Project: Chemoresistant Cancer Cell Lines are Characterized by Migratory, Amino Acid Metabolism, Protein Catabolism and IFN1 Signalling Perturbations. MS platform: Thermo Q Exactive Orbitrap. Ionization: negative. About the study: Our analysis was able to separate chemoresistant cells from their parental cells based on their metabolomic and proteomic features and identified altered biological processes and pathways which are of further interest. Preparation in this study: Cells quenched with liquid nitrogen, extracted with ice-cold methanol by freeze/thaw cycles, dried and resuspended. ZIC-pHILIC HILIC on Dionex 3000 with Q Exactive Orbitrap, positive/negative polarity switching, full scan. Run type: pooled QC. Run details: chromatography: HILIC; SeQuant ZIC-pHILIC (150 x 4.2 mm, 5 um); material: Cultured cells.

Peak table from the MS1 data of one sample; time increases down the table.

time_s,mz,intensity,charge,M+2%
187,376.7293,7.4e5,-,-
187,266.1194,7.0e5,-,-
187,387.1838,6.0e5,-,-
187,467.3033,5.5e5,-,-
187,363.7325,4.2e5,-,-
188,326.1870,2.9e6,-,-
188,312.2986,1.4e6,-,-
188,372.7338,8.3e5,-,-
188,762.5075,5.8e5,-,-
188,397.2253,5.1e5,-,-
188,183.0115,4.7e5,-,-
188,272.6208,4.6e5,-,-
189,285.7987,1.8e6,-,-
189,138.8599,1.3e6,-,-
189,363.0452,1.0e6,-,-
189,943.6500,1.0e6,-,-
189,392.6967,9.2e5,-,-
189,95.9508,7.9e5,-,-
189,281.1240,7.4e5,-,-
189,327.1790,6.7e5,-,-
189,239.0590,6.7e5,-,-
189,337.2042,6.5e5,-,-
189,365.0428,6.4e5,-,-
190,488.9673,2.6e6,-,-
190,741.6033,6.5e5,-,-
191,353.1990,1.1e6,-,-
191,388.1547,6.6e5,-,-
191,229.7906,5.6e5,-,-
191,225.1327,4.6e5,-,-
191,157.0504,4.3e5,-,-
192,309.1731,2.3e6,-,-
192,96.9599,2.0e6,-,-
192,309.2793,1.6e6,1,-
192,265.1237,1.6e6,-,-
192,327.2323,1.3e6,-,-
192,842.5538,8.2e5,-,-
192,399.3104,7.7e5,-,-
192,165.0404,7.6e5,-,-
192,723.5141,6.6e5,-,-
192,369.2905,6.1e5,-,-
